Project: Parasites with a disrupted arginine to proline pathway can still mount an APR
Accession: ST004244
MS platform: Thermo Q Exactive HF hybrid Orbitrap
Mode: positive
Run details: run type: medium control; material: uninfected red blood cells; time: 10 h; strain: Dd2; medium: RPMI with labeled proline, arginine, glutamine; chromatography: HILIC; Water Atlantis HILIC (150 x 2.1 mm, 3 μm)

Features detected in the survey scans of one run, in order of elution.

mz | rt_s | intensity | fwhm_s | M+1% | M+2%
214.089 | 27 | 6.3e5 | 1 | 11 | 5
124.087 | 29 | 2.5e6 | 1 | - | -
118.123 | 29 | 2.2e6 | 2 | - | -
118.065 | 29 | 1.7e6 | 1 | - | -
212.074 | 29 | 6.1e5 | 2 | 9 | 18
186.222 | 29 | 3.8e6 | 10 | 12 | -
196.170 | 29 | 3.5e6 | 4 | 13 | 1
141.000 | 29 | 2.4e6 | 2 | 7 | 5
231.116 | 29 | 2.0e6 | 2 | - | -
77.038 | 29 | 8.5e5 | 2 | 6 | -
215.089 | 29 | 7.0e5 | 1 | - | -
202.236 | 30 | 1.0e6 | 1 | - | -
118.065 | 30 | 1.3e6 | 2 | 9 | -
116.107 | 30 | 7.1e5 | 2 | - | -
163.133 | 30 | 4.7e5 | 12 | 11 | -
100.076 | 30 | 3.3e6 | 6 | - | -
195.088 | 30 | 9.1e5 | 2 | - | -
146.154 | 30 | 6.3e5 | 2 | - | -
202.236 | 31 | 1.4e6 | 2 | - | -
145.170 | 32 | 3.5e6 | 3 | 9 | -
216.085 | 32 | 1.2e6 | 1 | - | -
173.201 | 32 | 2.0e6 | 1 | - | -
116.107 | 32 | 6.6e5 | 1 | 7 | -
216.085 | 32 | 9.1e5 | 7 | - | -
100.112 | 33 | 3.0e6 | 4 | - | -
118.123 | 33 | 2.6e6 | 5 | - | -
145.170 | 33 | 3.2e6 | 2 | - | -
173.201 | 33 | 2.3e6 | 1 | - | -
146.154 | 33 | 8.2e5 | 3 | - | -
169.170 | 33 | 1.7e6 | 1 | - | -
118.065 | 34 | 5.3e5 | 3 | - | -
173.201 | 34 | 2.4e6 | 1 | 11 | -
146.154 | 34 | 9.4e5 | 2 | - | -
116.107 | 34 | 6.7e5 | 2 | - | -
100.112 | 34 | 3.3e6 | 4 | 6 | -
118.123 | 34 | 2.4e6 | 2 | - | -
169.170 | 34 | 1.8e6 | 3 | - | -
171.185 | 35 | 3.7e6 | 17 | 11 | -
100.076 | 35 | 2.8e6 | 2 | - | -
118.123 | 35 | 2.3e6 | 6 | - | -
173.201 | 35 | 2.1e6 | 2 | - | -
116.107 | 36 | 6.7e5 | 5 | - | -
196.170 | 36 | 2.9e6 | 2 | - | -
130.159 | 36 | 4.4e5 | 13 | - | -
169.170 | 36 | 1.4e6 | 1 | 15 | -
75.100 | 37 | 2.3e6 | 2 | - | -
173.201 | 37 | 1.9e6 | 4 | - | -
202.236 | 37 | 1.4e6 | 3 | - | -
158.027 | 37 | 1.1e6 | 4 | - | -
158.027 | 39 | 8.6e5 | 1 | - | -
141.000 | 39 | 4.8e5 | 2 | - | -
125.090 | 39 | 4.4e5 | 11 | - | -
202.236 | 40 | 1.2e6 | 4 | - | -
128.143 | 40 | 3.5e6 | 2 | - | -
100.112 | 41 | 2.4e6 | 7 | - | -
103.131 | 41 | 2.9e6 | 4 | - | -
146.154 | 41 | 7.1e5 | 3 | - | -
118.065 | 41 | 4.4e5 | 1 | - | -
75.100 | 42 | 2.1e6 | 2 | 2 | -
198.185 | 42 | 3.4e6 | 1 | - | -
158.027 | 42 | 9.4e5 | 4 | 8 | -
216.085 | 42 | 6.8e5 | 2 | - | -
128.143 | 43 | 2.8e6 | 2 | - | -
202.236 | 43 | 9.6e5 | 3 | - | -
118.065 | 43 | 4.7e5 | 2 | - | -
128.143 | 43 | 2.9e6 | 1 | - | -
100.076 | 43 | 2.8e6 | 2 | - | -
196.170 | 43 | 2.7e6 | 4 | - | -
145.170 | 43 | 2.4e6 | 2 | - | -
118.123 | 43 | 1.8e6 | 1 | - | -
296.045 | 44 | 2.2e6 | 18 | - | -
169.170 | 44 | 9.6e5 | 2 | - | -
199.189 | 44 | 5.1e5 | 7 | - | -
100.076 | 44 | 2.8e6 | 4 | - | -
116.107 | 44 | 5.4e5 | 2 | - | -
118.123 | 45 | 1.8e6 | 3 | - | -
195.088 | 45 | 1.1e6 | 4 | - | -
146.154 | 45 | 6.8e5 | 3 | - | -
198.185 | 46 | 3.6e6 | 4 | 15 | -
116.107 | 46 | 5.3e5 | 1 | - | -
128.143 | 46 | 2.8e6 | 3 | - | -
145.170 | 46 | 2.1e6 | 2 | - | -
173.201 | 46 | 1.3e6 | 4 | - | -
169.170 | 46 | 9.5e5 | 3 | - | -
202.236 | 47 | 9.3e5 | 5 | - | -
116.107 | 47 | 5.0e5 | 1 | - | -
145.170 | 47 | 2.0e6 | 1 | - | -
128.143 | 48 | 2.8e6 | 1 | - | -
171.185 | 48 | 2.3e6 | 2 | - | -
100.112 | 48 | 1.9e6 | 1 | - | -
169.170 | 48 | 9.6e5 | 6 | - | -
146.154 | 48 | 6.4e5 | 2 | - | -
118.123 | 48 | 1.6e6 | 2 | - | -
158.027 | 48 | 8.9e5 | 3 | - | -
100.076 | 48 | 2.8e6 | 1 | - | -
198.185 | 48 | 3.6e6 | 2 | - | -
100.112 | 49 | 2.0e6 | 1 | - | -
196.170 | 49 | 2.8e6 | 3 | - | -
118.123 | 49 | 1.5e6 | 3 | - | -
125.090 | 49 | 5.6e5 | 2 | 3 | -
100.076 | 49 | 2.7e6 | 3 | - | -
173.201 | 49 | 1.1e6 | 2 | - | -
198.185 | 50 | 3.5e6 | 3 | - | -
100.112 | 51 | 1.9e6 | 2 | - | -
202.236 | 51 | 8.2e5 | 5 | - | -
158.027 | 51 | 9.4e5 | 2 | - | -
118.065 | 51 | 4.2e5 | 2 | - | -
173.201 | 52 | 1.0e6 | 2 | - | -
100.076 | 52 | 2.5e6 | 1 | - | -
100.112 | 52 | 1.7e6 | 2 | - | -
116.107 | 52 | 4.7e5 | 2 | - | -
216.085 | 53 | 5.8e5 | 13 | - | -
146.154 | 53 | 5.6e5 | 7 | - | -
100.076 | 53 | 2.6e6 | 1 | - | -
100.076 | 54 | 2.8e6 | 2 | - | -
100.112 | 54 | 1.7e6 | 3 | - | -
118.123 | 54 | 1.3e6 | 2 | - | -
118.065 | 54 | 4.1e5 | 3 | - | -
145.170 | 55 | 1.5e6 | 2 | - | -
198.185 | 55 | 3.6e6 | 6 | - | -
196.170 | 55 | 2.8e6 | 6 | - | -
118.123 | 55 | 1.2e6 | 3 | - | -
202.236 | 55 | 7.1e5 | 3 | - | -
158.027 | 55 | 9.9e5 | 4 | - | -
141.000 | 55 | 4.0e5 | 2 | 8 | -
169.170 | 56 | 7.0e5 | 2 | - | -
173.201 | 56 | 8.8e5 | 1 | - | -
216.085 | 57 | 5.6e5 | 2 | - | -
173.201 | 57 | 8.4e5 | 12 | - | -
153.077 | 57 | 4.1e5 | 3 | - | -
196.170 | 58 | 2.7e6 | 1 | - | -
202.236 | 58 | 6.4e5 | 4 | - | -
118.065 | 58 | 4.6e5 | 3 | - | -
198.185 | 60 | 3.5e6 | 3 | - | -
153.077 | 60 | 4.0e5 | 2 | - | -
100.076 | 60 | 2.6e6 | 2 | - | -
128.143 | 60 | 2.1e6 | 4 | - | -
171.185 | 61 | 1.8e6 | 4 | - | -
100.112 | 61 | 1.4e6 | 8 | - | -
145.170 | 61 | 1.2e6 | 4 | - | -
125.091 | 61 | 8.2e5 | 1 | - | -
158.027 | 61 | 7.3e5 | 2 | - | -
169.170 | 61 | 6.5e5 | 5 | - | -
146.154 | 61 | 5.1e5 | 3 | - | -
118.065 | 61 | 4.2e5 | 1 | - | -
118.123 | 61 | 9.8e5 | 1 | - | -
202.236 | 61 | 6.3e5 | 3 | - | -
196.170 | 61 | 2.7e6 | 4 | - | -
103.131 | 62 | 1.5e6 | 4 | - | -
216.085 | 62 | 5.6e5 | 6 | - | -
198.185 | 63 | 3.4e6 | 2 | - | -
118.123 | 63 | 9.2e5 | 1 | - | -
100.076 | 63 | 2.7e6 | 3 | - | -
128.143 | 63 | 1.9e6 | 6 | - | -
169.170 | 63 | 5.7e5 | 10 | - | -
146.154 | 63 | 4.6e5 | 5 | - | -
118.065 | 64 | 4.5e5 | 2 | - | -
103.131 | 65 | 1.3e6 | 2 | - | -
153.077 | 65 | 4.3e5 | 4 | - | -
145.170 | 65 | 1.1e6 | 2 | - | -
199.189 | 65 | 5.1e5 | 2 | - | -
158.027 | 66 | 9.1e5 | 2 | - | -
216.085 | 66 | 5.6e5 | 3 | - | -
198.185 | 67 | 3.7e6 | 7 | 12 | 1
196.170 | 67 | 2.9e6 | 5 | - | -
100.076 | 67 | 2.8e6 | 1 | - | -
145.170 | 67 | 1.1e6 | 3 | - | -
196.170 | 68 | 2.8e6 | 3 | - | -
153.077 | 68 | 4.6e5 | 3 | - | -
146.154 | 68 | 4.6e5 | 3 | - | -
171.185 | 68 | 1.7e6 | 3 | - | -
269.034 | 68 | 7.1e5 | 8 | - | -
341.103 | 68 | 5.4e5 | 6 | 7 | -
324.076 | 68 | 5.1e5 | 6 | 7 | -
100.076 | 68 | 2.9e6 | 2 | - | -
250.987 | 68 | 2.6e6 | 13 | - | -
272.969 | 68 | 7.7e5 | 6 | 3 | -
118.065 | 69 | 4.2e5 | 7 | - | -
100.076 | 69 | 2.6e6 | 2 | - | -
173.201 | 69 | 5.7e5 | 5 | - | -
216.085 | 70 | 6.7e5 | 3 | - | -
199.189 | 70 | 4.5e5 | 1 | 6 | -
145.170 | 70 | 9.6e5 | 1 | - | -
118.123 | 71 | 7.2e5 | 12 | - | -
202.236 | 71 | 5.9e5 | 7 | - | -
153.077 | 71 | 4.1e5 | 1 | - | -
125.090 | 72 | 1.1e6 | 5 | - | -
145.170 | 72 | 1.0e6 | 2 | - | -
153.077 | 72 | 4.7e5 | 2 | - | -
146.154 | 72 | 4.1e5 | 15 | - | -
118.065 | 72 | 4.3e5 | 3 | - | -
355.063 | 73 | 2.7e6 | 9 | 20 | 4
125.090 | 73 | 1.1e6 | 2 | 4 | -
216.085 | 73 | 5.6e5 | 4 | - | -
173.201 | 74 | 5.0e5 | 3 | - | -
198.185 | 74 | 3.7e6 | 2 | - | -
196.170 | 74 | 2.9e6 | 2 | - | -
186.222 | 74 | 1.1e6 | 2 | - | -
153.077 | 74 | 4.6e5 | 2 | - | -
169.170 | 75 | 4.6e5 | 8 | - | -
100.076 | 75 | 3.1e6 | 3 | - | -
196.170 | 75 | 3.0e6 | 3 | - | -
171.185 | 75 | 1.6e6 | 1 | - | -
128.143 | 76 | 1.7e6 | 3 | - | -
173.201 | 76 | 4.4e5 | 2 | - | -
171.185 | 76 | 1.6e6 | 2 | - | -
145.170 | 78 | 6.7e5 | 6 | - | -
186.222 | 78 | 1.0e6 | 4 | - | -
128.143 | 78 | 1.6e6 | 4 | - | -
173.201 | 78 | 4.3e5 | 3 | - | -
125.090 | 79 | 1.3e6 | 1 | - | -
100.076 | 79 | 2.7e6 | 2 | - | -
100.076 | 80 | 2.8e6 | 2 | - | -
199.189 | 80 | 5.0e5 | 3 | 7 | -
75.100 | 80 | 4.3e5 | 9 | - | -
196.170 | 80 | 3.0e6 | 3 | - | -
171.185 | 80 | 1.6e6 | 6 | - | -
186.222 | 80 | 1.2e6 | 12 | - | -
279.093 | 80 | 8.1e5 | 67 | - | -
153.077 | 80 | 5.9e5 | 7 | - | -
118.065 | 80 | 4.4e5 | 8 | - | -
100.076 | 81 | 2.9e6 | 2 | - | -
158.027 | 81 | 8.1e5 | 3 | - | -
196.170 | 82 | 3.1e6 | 2 | - | -
173.201 | 82 | 4.6e5 | 2 | - | -
100.076 | 82 | 2.7e6 | 2 | - | -
125.090 | 83 | 1.4e6 | 2 | - | -
158.027 | 83 | 9.1e5 | 4 | - | -
100.076 | 84 | 3.0e6 | 1 | - | -
265.003 | 84 | 2.1e6 | 3 | - | -
158.027 | 84 | 9.0e5 | 2 | - | -
118.065 | 84 | 4.2e5 | 4 | - | -
100.076 | 84 | 3.0e6 | 1 | - | -
196.170 | 85 | 3.2e6 | 3 | - | -
100.112 | 85 | 6.5e5 | 4 | - | -
100.076 | 86 | 3.2e6 | 1 | - | -
128.143 | 86 | 1.1e6 | 7 | - | -
100.076 | 87 | 3.2e6 | 4 | - | -
153.077 | 87 | 6.0e5 | 5 | - | -
196.170 | 87 | 3.4e6 | 6 | - | -
158.027 | 88 | 8.3e5 | 3 | - | -
199.189 | 89 | 5.9e5 | 8 | - | -
100.076 | 90 | 3.3e6 | 2 | 6 | -
197.173 | 90 | 4.7e5 | 24 | - | -
158.027 | 90 | 8.8e5 | 2 | - | -
118.065 | 91 | 4.6e5 | 11 | - | -
74.096 | 91 | 3.9e6 | 2 | - | -
201.232 | 92 | 2.1e6 | 5 | - | -
171.185 | 93 | 7.5e5 | 3 | - | -
100.112 | 93 | 4.2e5 | 7 | - | -
74.096 | 93 | 3.8e6 | 1 | - | -
153.077 | 94 | 6.6e5 | 3 | - | -
158.027 | 94 | 9.4e5 | 3 | - | -
74.096 | 95 | 3.8e6 | 8 | - | -
100.076 | 95 | 2.8e6 | 1 | - | -
125.090 | 95 | 1.6e6 | 5 | - | -
100.076 | 96 | 3.2e6 | 2 | 6 | -
195.088 | 96 | 2.2e6 | 55 | 9 | -
186.222 | 96 | 1.1e6 | 2 | - | -
279.093 | 96 | 7.5e5 | 8 | - | -
153.077 | 96 | 6.5e5 | 2 | - | -
196.170 | 96 | 3.4e6 | 6 | 0 | -
197.173 | 96 | 4.5e5 | 18 | - | -
153.077 | 97 | 6.2e5 | 1 | - | -
100.076 | 97 | 2.6e6 | 1 | - | -
158.027 | 98 | 9.1e5 | 3 | - | -
216.085 | 98 | 6.0e5 | 6 | - | -
196.170 | 99 | 3.3e6 | 2 | - | -
153.077 | 99 | 5.5e5 | 3 | - | -
100.076 | 99 | 2.9e6 | 2 | - | -
196.170 | 100 | 3.0e6 | 3 | - | -
201.232 | 100 | 1.4e6 | 9 | - | -
610.183 | 100 | 1.4e6 | 4 | 52 | 30
684.201 | 100 | 1.0e6 | 4 | 55 | 38
545.540 | 100 | 9.6e5 | 4 | 39 | 9
515.530 | 100 | 7.0e5 | 3 | 36 | 6
758.220 | 100 | 4.6e5 | 4 | 63 | 45
532.439 | 100 | 4.5e5 | 3 | 36 | 6
708.510 | 100 | 4.4e5 | 3 | 54 | 13
663.453 | 101 | 1.0e6 | 4 | 45 | 11
536.165 | 101 | 1.7e6 | 4 | 42 | 23
118.065 | 101 | 4.3e5 | 5 | - | -
382.342 | 103 | 9.9e5 | 5 | - | -
149.023 | 103 | 7.2e5 | 2 | - | -
198.185 | 104 | 3.4e6 | 2 | - | -
72.703 | 104 | 5.7e5 | 5 | - | -
409.183 | 104 | 7.8e5 | 4 | 21 | 19
398.337 | 104 | 7.7e5 | 5 | 19 | -
371.315 | 104 | 5.8e5 | 4 | - | -
447.346 | 104 | 5.4e5 | 6 | - | -
546.400 | 104 | 1.4e6 | 4 | 31 | 6
391.284 | 104 | 1.2e6 | 4 | 27 | -
159.065 | 104 | 1.1e6 | 4 | 8 | -
186.222 | 104 | 8.6e5 | 5 | - | -
72.702 | 104 | 7.2e5 | 5 | - | -
381.299 | 104 | 4.8e5 | 5 | 25 | -
171.138 | 105 | 8.1e5 | 2 | 12 | -
523.324 | 105 | 4.3e5 | 3 | 27 | -
363.252 | 105 | 4.5e5 | 4 | 29 | -
196.170 | 105 | 2.6e6 | 7 | - | -
198.185 | 106 | 3.3e6 | 2 | - | -
195.088 | 106 | 1.1e6 | 4 | - | -
172.115 | 106 | 1.5e6 | 7 | 10 | -
171.138 | 106 | 1.1e6 | 3 | - | -
431.351 | 106 | 6.1e5 | 4 | 30 | -
463.378 | 106 | 4.1e5 | 8 | 34 | -
198.185 | 107 | 3.2e6 | 3 | - | -
425.304 | 107 | 7.6e5 | 4 | 30 | -
251.046 | 107 | 4.9e5 | 4 | 13 | -
149.023 | 107 | 1.7e6 | 6 | 8 | -
313.143 | 107 | 8.2e5 | 4 | 26 | -
163.075 | 108 | 1.4e6 | 3 | 10 | -
279.159 | 108 | 4.4e5 | 4 | 19 | -
329.153 | 108 | 4.1e5 | 3 | 29 | -
343.153 | 108 | 5.4e5 | 3 | 22 | -
116.053 | 108 | 4.2e5 | 4 | - | -
546.285 | 109 | 7.6e5 | 3 | 36 | 7
683.607 | 109 | 4.6e5 | 3 | - | -
531.408 | 109 | 2.0e6 | 4 | 32 | 6
512.300 | 109 | 1.1e6 | 4 | 33 | 6
250.987 | 109 | 2.1e6 | 1 | - | -
447.383 | 109 | 2.9e6 | 3 | 34 | 6
657.592 | 109 | 1.7e6 | 4 | 43 | 11
730.681 | 109 | 9.3e5 | 3 | 54 | 12
707.605 | 109 | 5.5e5 | 3 | 47 | -
92.336 | 110 | 7.8e5 | 1 | - | -
250.987 | 110 | 3.4e6 | 3 | - | -
223.988 | 110 | 2.1e6 | 3 | 5 | -
385.346 | 110 | 2.1e6 | 4 | 29 | -
105.070 | 110 | 6.7e5 | 3 | 9 | -
81.070 | 110 | 6.1e5 | 2 | - | -
429.372 | 110 | 5.2e5 | 3 | 36 | -
272.969 | 110 | 4.2e5 | 3 | - | -
397.382 | 111 | 1.7e6 | 3 | 36 | 6
92.336 | 111 | 1.6e6 | 2 | - | -
383.366 | 111 | 1.4e6 | 2 | 34 | -
161.132 | 111 | 1.4e6 | 2 | 11 | -
92.337 | 111 | 1.3e6 | 2 | - | -
147.117 | 111 | 1.1e6 | 3 | 9 | -
265.003 | 111 | 1.0e6 | 4 | - | -
243.210 | 111 | 1.0e6 | 3 | 25 | -
315.195 | 111 | 9.9e5 | 3 | 19 | -
175.148 | 111 | 8.8e5 | 2 | 20 | -
367.335 | 111 | 8.1e5 | 3 | 27 | 57
91.054 | 111 | 7.7e5 | 4 | - | -
395.367 | 111 | 7.6e5 | 2 | 41 | -
121.101 | 111 | 7.4e5 | 3 | 9 | -
257.226 | 111 | 6.3e5 | 3 | 25 | -
182.962 | 111 | 6.0e5 | 5 | - | -
95.085 | 111 | 6.0e5 | 3 | 10 | -
399.325 | 111 | 5.4e5 | 6 | 29 | -
149.132 | 111 | 5.2e5 | 3 | 15 | -
219.211 | 111 | 4.9e5 | 2 | 18 | -
203.179 | 111 | 4.7e5 | 3 | 18 | -
421.317 | 111 | 4.6e5 | 5 | - | -
189.164 | 111 | 4.4e5 | 2 | 17 | -
381.351 | 111 | 4.4e5 | 3 | 36 | -
92.587 | 111 | 4.3e5 | 2 | - | -
259.242 | 111 | 4.0e5 | 2 | 18 | -
135.117 | 112 | 9.2e5 | 3 | - | -
409.330 | 112 | 7.3e5 | 3 | 28 | -
393.285 | 112 | 6.1e5 | 6 | 23 | -
462.202 | 113 | 4.3e5 | 4 | 27 | -
277.128 | 114 | 8.9e5 | 6 | 15 | 7
381.314 | 114 | 7.0e5 | 6 | - | -
522.238 | 114 | 5.0e5 | 5 | - | -
449.148 | 114 | 9.1e5 | 5 | 23 | -
674.643 | 114 | 8.3e5 | 3 | 52 | -
699.602 | 114 | 4.5e5 | 6 | 51 | -
746.676 | 114 | 2.0e6 | 3 | 48 | 14
723.600 | 114 | 1.7e6 | 3 | 51 | 12
77.956 | 114 | 1.2e6 | 3 | - | -
77.957 | 114 | 7.3e5 | 3 | - | -
634.612 | 114 | 5.7e5 | 3 | 39 | -
672.628 | 114 | 5.3e5 | 3 | 48 | -
78.068 | 114 | 5.3e5 | 3 | - | -
645.600 | 114 | 5.1e5 | 3 | - | -
211.109 | 115 | 8.4e5 | 3 | 11 | -
267.172 | 115 | 3.8e6 | 3 | 13 | -
98.984 | 115 | 1.4e6 | 4 | - | -
299.200 | 115 | 5.5e5 | 3 | 22 | -
156.138 | 115 | 5.3e5 | 4 | - | -
620.597 | 115 | 2.2e6 | 3 | 48 | 9
629.605 | 115 | 1.8e6 | 3 | - | -
644.597 | 115 | 1.1e6 | 3 | - | -
602.587 | 115 | 9.0e5 | 3 | 40 | -
198.185 | 116 | 3.2e6 | 3 | - | -
417.336 | 116 | 1.1e6 | 7 | 35 | -
432.191 | 116 | 7.2e5 | 4 | 30 | -
618.581 | 116 | 5.4e5 | 3 | 47 | -
359.221 | 116 | 5.2e5 | 4 | 25 | -
668.594 | 116 | 4.8e5 | 3 | 47 | -
174.149 | 116 | 4.3e5 | 3 | - | -
182.154 | 116 | 5.6e5 | 3 | - | -
641.260 | 116 | 1.4e6 | 5 | 41 | 6
435.346 | 116 | 5.6e5 | 5 | - | -
119.086 | 117 | 8.6e5 | 7 | - | -
566.550 | 117 | 6.9e5 | 3 | 42 | -
564.534 | 117 | 4.0e5 | 3 | 39 | -
520.508 | 117 | 2.5e6 | 3 | - | -
